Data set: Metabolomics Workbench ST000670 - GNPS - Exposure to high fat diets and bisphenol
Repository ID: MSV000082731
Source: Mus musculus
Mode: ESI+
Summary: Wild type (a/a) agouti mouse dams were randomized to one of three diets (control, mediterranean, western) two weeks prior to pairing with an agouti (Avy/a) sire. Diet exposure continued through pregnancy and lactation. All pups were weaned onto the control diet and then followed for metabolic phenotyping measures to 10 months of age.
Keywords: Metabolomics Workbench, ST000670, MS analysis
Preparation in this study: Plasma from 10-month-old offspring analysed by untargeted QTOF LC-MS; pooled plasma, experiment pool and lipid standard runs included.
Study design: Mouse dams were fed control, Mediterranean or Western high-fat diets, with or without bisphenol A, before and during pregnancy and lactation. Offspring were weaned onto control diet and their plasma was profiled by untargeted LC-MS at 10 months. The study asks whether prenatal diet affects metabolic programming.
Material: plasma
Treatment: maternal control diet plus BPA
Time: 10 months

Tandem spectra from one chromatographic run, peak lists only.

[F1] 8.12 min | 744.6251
strong (>30%): 184.073 550.629 663.454 744.624
medium (5-30%): 439.207 495.266 551.329 607.390 680.476 680.608 680.660
weak (<5%): 298.341 375.216 495.296 550.665 551.530 603.543 680.361

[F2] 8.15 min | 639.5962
strong (>30%): 339.288 340.293 604.538
medium (5-30%): 337.271 338.277 341.306 342.309 488.511 622.545
weak (<5%): 55.063 247.238 263.238 265.272 289.275 303.291 471.353 603.571 605.398

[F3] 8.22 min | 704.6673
strong (>30%): 553.459 576.532 589.533 628.598 646.613
medium (5-30%): 59.064 262.254 264.269 280.268 589.461 610.591 646.535 704.674
weak (<5%): 184.077 252.269 370.362 610.624 646.504

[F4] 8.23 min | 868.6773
strong (>30%): 820.664 868.678
medium (5-30%): 184.073 760.583 780.666
weak (<5%): 600.605 618.621 798.566 798.668 810.589 810.617 818.031 820.573

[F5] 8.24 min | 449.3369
strong (>30%): 59.062 149.024 391.286 413.268 436.343 449.340
medium (5-30%): 279.158 301.134
weak (<5%): 59.084 149.052 167.034 279.149 301.143 413.690 438.226

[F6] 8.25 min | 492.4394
strong (>30%): 102.128 413.272 475.409 478.388
medium (5-30%): 107.049 149.061 167.069 391.288 401.239 419.353 436.341 449.336 450.230 475.298 475.428 478.567 492.438
weak (<5%): 60.083

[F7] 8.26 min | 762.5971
strong (>30%): 184.073 758.568 762.597
medium (5-30%): 669.542
weak (<5%): 339.290 367.320 420.331 617.587 621.604 629.551 640.621 664.599 669.594 669.645 758.304

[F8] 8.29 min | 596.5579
strong (>30%): 310.312 337.275 561.526 579.533 593.599 596.559
medium (5-30%): 245.226 263.237 309.324 327.338 339.290 578.587 593.540
weak (<5%): 310.337 491.404 593.381 593.457 593.642

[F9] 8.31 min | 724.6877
strong (>30%): 688.623
medium (5-30%): 648.631 666.641 688.525 724.691
weak (<5%): 59.062 369.351 503.308 662.607 666.595

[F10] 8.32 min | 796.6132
strong (>30%): 688.620 724.690 796.619
medium (5-30%): 184.074 648.617 655.606 664.455 666.639 688.523 724.526 724.550 724.584 724.624 794.093
weak (<5%): 369.351 688.554 725.553 737.458

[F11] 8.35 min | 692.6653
strong (>30%): 616.604 692.667
medium (5-30%): 59.062 250.254 264.271 586.594 598.597 634.461 634.512 634.612
weak (<5%): 184.073 262.253 268.264 341.300 369.349 577.507 674.651 675.594

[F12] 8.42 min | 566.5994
strong (>30%): 529.462
medium (5-30%): 147.045 165.057 203.108 221.117 259.169 413.268 427.340 473.399
weak (<5%): 59.063 165.893 166.087 259.197 264.270 277.180 512.352 527.764 531.528

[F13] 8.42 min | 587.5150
strong (>30%): 529.461
medium (5-30%): 59.062 203.109 221.113 259.167 277.185 413.265 473.396 529.491 566.597 587.522

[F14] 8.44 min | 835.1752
strong (>30%): 632.635 794.688 812.613 812.697
medium (5-30%): 184.074 264.270 614.626 652.600 671.627 776.593
weak (<5%): 282.282 602.622 616.643 650.643 654.625 694.627 832.583 835.176

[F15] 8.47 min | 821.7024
strong (>30%): 579.534 821.708
medium (5-30%): 313.276 327.289 341.304 614.570 638.641 762.633
weak (<5%): 184.072 429.365 614.396 614.418 614.481 763.610 778.600 804.555 805.560 806.562

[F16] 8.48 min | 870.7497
strong (>30%): 821.710
medium (5-30%): 184.073 579.533 614.579 638.644 762.626 783.578 812.602 821.601 821.624
weak (<5%): 579.560 614.457 763.608 804.569 812.638 821.525 821.760 838.681

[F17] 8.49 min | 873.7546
strong (>30%): 184.072 786.601 815.699 821.707 870.692
medium (5-30%): 579.533 600.514 762.633 812.611 814.577 815.636 821.648 837.703 870.555
weak (<5%): 638.648 645.617 671.615 783.580

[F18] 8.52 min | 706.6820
strong (>30%): 706.682
medium (5-30%): 59.062 670.610 680.666
weak (<5%): 264.269 381.300 495.267 551.324 607.391 630.619 648.631 663.452 680.579

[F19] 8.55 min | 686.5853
strong (>30%): 645.550 645.594
medium (5-30%): 339.286 604.602 605.546 686.583
weak (<5%): 264.268 341.304 385.331 537.526 586.573 605.593 640.581 644.593 644.633 645.483 646.252 651.592

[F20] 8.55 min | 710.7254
strong (>30%): 645.596 686.584
medium (5-30%): 88.113 385.337 537.522 604.529 604.603 605.550 640.583 645.541 686.441 710.719
weak (<5%): 264.266 339.286 341.306 385.320 644.598 651.595

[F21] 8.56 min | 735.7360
strong (>30%): 88.112 645.597 735.733
medium (5-30%): 184.073 264.268 604.598 630.616 645.545 648.632 686.551 686.582 710.716
weak (<5%): 282.277 339.288 605.556 605.579 628.261 640.591

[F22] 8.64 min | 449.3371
strong (>30%): 59.062 149.024 391.285 413.268 449.336
medium (5-30%): 279.157 413.302 436.346
weak (<5%): 167.036 191.070 301.146 391.324 413.227 419.320 436.371 436.381

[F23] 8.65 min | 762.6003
strong (>30%): 184.073 758.569 762.599
medium (5-30%): 758.224
weak (<5%): 299.062 355.069 359.030 415.039 429.090 503.106 563.543 739.640 756.137

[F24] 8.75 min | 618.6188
strong (>30%): 264.268 618.613
medium (5-30%): 250.252 282.284 354.365 588.611 600.606
weak (<5%): 81.071 252.267 354.381 600.630 601.548

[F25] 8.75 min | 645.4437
strong (>30%): 645.444
medium (5-30%): 264.269 618.616
weak (<5%): 250.253 252.268 282.279 401.225 439.270 533.315 588.599 589.377 600.600 600.634 601.434 601.565 618.419 618.562 643.398

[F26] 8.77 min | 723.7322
strong (>30%): 369.352 370.355 579.536 690.635 694.682 723.737
medium (5-30%): 88.113 264.267 618.618 663.458 688.578 694.543 706.498
weak (<5%): 147.117 215.179 636.633 645.447 670.564

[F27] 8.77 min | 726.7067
strong (>30%): 369.351 370.355 694.676 723.525 723.601 723.737 726.706
medium (5-30%): 59.063 355.189 357.204 358.204 359.220 579.529 618.623 636.627 663.432 688.570 706.500

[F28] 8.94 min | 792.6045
strong (>30%): 672.627 737.750
medium (5-30%): 632.634 792.605
weak (<5%): 88.113 264.267 647.559 650.647 670.495 672.536 732.632 737.550 737.637 737.686

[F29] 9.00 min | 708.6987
strong (>30%): 708.699
medium (5-30%): 59.062 580.535 632.634 650.644
weak (<5%): 264.269 282.280 409.332 411.348 435.347 575.504 603.533 614.625 660.599 663.451 688.598 695.537 695.714

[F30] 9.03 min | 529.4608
strong (>30%): 529.466
medium (5-30%): 219.174 235.171 487.453
weak (<5%): 163.114 177.042 179.104 196.029 203.106 221.122 233.184 259.170 261.130 399.336 473.403 512.351 512.466 527.779
